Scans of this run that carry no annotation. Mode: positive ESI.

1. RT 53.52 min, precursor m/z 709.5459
m/z 184.013, 1.000; 185.003, 0.348; 186.003, 0.223; 187.011, 0.027.

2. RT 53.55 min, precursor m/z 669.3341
m/z 146.982, 1.000; 523.472, 0.366; 545.453, 0.229; 544.499, 0.052; 95.085, 0.045; 123.116, 0.035; 211.203, 0.030; 625.010, 0.028; 349.059, 0.024; 613.370, 0.024; 636.735, 0.024; 413.283, 0.024; 586.633, 0.023; 209.162, 0.022; 221.796, 0.022; 94.922, 0.020; 146.849, 0.019.

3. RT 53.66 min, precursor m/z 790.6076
m/z 605.659, 1.000; 732.653, 0.347; 649.622, 0.185; 692.575, 0.048; 604.848, 0.047; 184.005, 0.043; 603.649, 0.020; 731.711, 0.016; 606.439, 0.011.

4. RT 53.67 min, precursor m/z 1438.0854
m/z 732.629, 1.000; 706.664, 0.834; 733.595, 0.153; 746.616, 0.132; 720.614, 0.125; 706.036, 0.112; 707.594, 0.111; 915.708, 0.102; 916.687, 0.056; 889.610, 0.050; 1379.123, 0.049; 747.636, 0.021; 721.636, 0.017; 730.624, 0.015; 791.678, 0.011; 1380.084, 0.010; 817.696, 0.010.

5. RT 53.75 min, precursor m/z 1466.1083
m/z 733.631, 1.000; 732.690, 0.614; 734.601, 0.528; 747.639, 0.135; 748.652, 0.083; 746.669, 0.080; 916.727, 0.052; 1407.088, 0.052; 915.716, 0.039; 917.678, 0.038; 818.759, 0.016; 819.826, 0.010.

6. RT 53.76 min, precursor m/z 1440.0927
m/z 184.074, 1.000; 125.000, 0.133; 185.077, 0.110; 98.984, 0.050; 186.078, 0.022; 198.089, 0.013; 104.107, 0.012.

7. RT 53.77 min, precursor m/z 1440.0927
m/z 733.702, 1.000; 707.712, 0.881; 732.757, 0.864; 706.783, 0.821; 734.664, 0.250; 708.704, 0.162; 747.725, 0.144; 916.773, 0.139; 721.745, 0.121; 746.728, 0.118; 720.728, 0.112; 917.778, 0.084; 915.766, 0.076; 1380.194, 0.072; 706.149, 0.071; 890.760, 0.058; 748.708, 0.041; 889.780, 0.039; 1381.181, 0.034; 722.733, 0.023; 918.789, 0.017; 735.662, 0.015; 891.757, 0.012; 817.762, 0.012; 818.888, 0.011; 792.806, 0.011.

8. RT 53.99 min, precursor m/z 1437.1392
m/z 915.695, 1.000; 732.673, 0.989; 705.692, 0.631; 916.715, 0.144; 704.668, 0.120; 746.680, 0.099; 733.667, 0.095; 703.659, 0.063; 706.698, 0.040; 731.869, 0.037; 719.789, 0.034; 917.859, 0.030; 730.692, 0.030; 888.759, 0.022; 835.779, 0.022; 1378.186, 0.020; 734.702, 0.019; 747.758, 0.016; 856.702, 0.013.

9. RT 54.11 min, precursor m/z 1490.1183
m/z 758.644, 1.000; 732.672, 0.950; 759.642, 0.868; 733.642, 0.752; 746.674, 0.131; 747.671, 0.126; 773.676, 0.122; 772.680, 0.116; 1432.152, 0.098; 942.696, 0.069; 916.807, 0.053; 915.684, 0.047; 941.648, 0.047; 734.631, 0.020; 1431.198, 0.014; 760.476, 0.010.

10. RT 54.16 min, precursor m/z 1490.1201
m/z 758.700, 1.000; 732.710, 0.906; 772.701, 0.140; 746.705, 0.126; 759.677, 0.087; 733.670, 0.084; 1431.167, 0.057; 915.722, 0.055; 941.778, 0.051; 773.726, 0.013; 747.720, 0.012; 756.642, 0.011; 843.803, 0.011; 817.754, 0.010.

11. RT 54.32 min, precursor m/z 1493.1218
m/z 759.668, 1.000; 760.674, 0.955; 733.692, 0.923; 734.669, 0.740; 758.675, 0.393; 732.669, 0.375; 761.674, 0.343; 735.651, 0.251; 774.725, 0.145; 747.723, 0.128; 748.698, 0.128; 773.732, 0.119; 1434.146, 0.117; 775.812, 0.064; 746.679, 0.062; 942.773, 0.053; 917.836, 0.051; 943.751, 0.050; 772.685, 0.047; 944.701, 0.041; 916.815, 0.040; 918.905, 0.036; 749.735, 0.032; 1433.202, 0.027; 883.713, 0.021; 736.409, 0.018; 846.784, 0.013; 916.073, 0.013; 818.756, 0.011; 941.653, 0.011.

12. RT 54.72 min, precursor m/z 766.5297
m/z 184.073, 1.000; 625.519, 0.292; 339.289, 0.165; 668.475, 0.046; 125.000, 0.031; 95.085, 0.030; 203.180, 0.029; 265.253, 0.025; 119.086, 0.023; 121.101, 0.019; 109.101, 0.019; 330.280, 0.019; 91.054, 0.017; 133.101, 0.017; 393.300, 0.015; 135.117, 0.014; 105.070, 0.014; 93.070, 0.013.

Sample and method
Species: Homo sapiens
Instrument: LTQ Orbitrap Velos
Study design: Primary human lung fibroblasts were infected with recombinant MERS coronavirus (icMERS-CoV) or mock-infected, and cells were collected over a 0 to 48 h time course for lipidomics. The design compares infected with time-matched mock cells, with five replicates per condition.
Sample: method: lipidomics LC-MS/MS, positive mode, HSS T3, LTQ Orbitrap Velos; treatment: mock infection (no virus); material: primary lung fibroblasts; time: 48 h
Project: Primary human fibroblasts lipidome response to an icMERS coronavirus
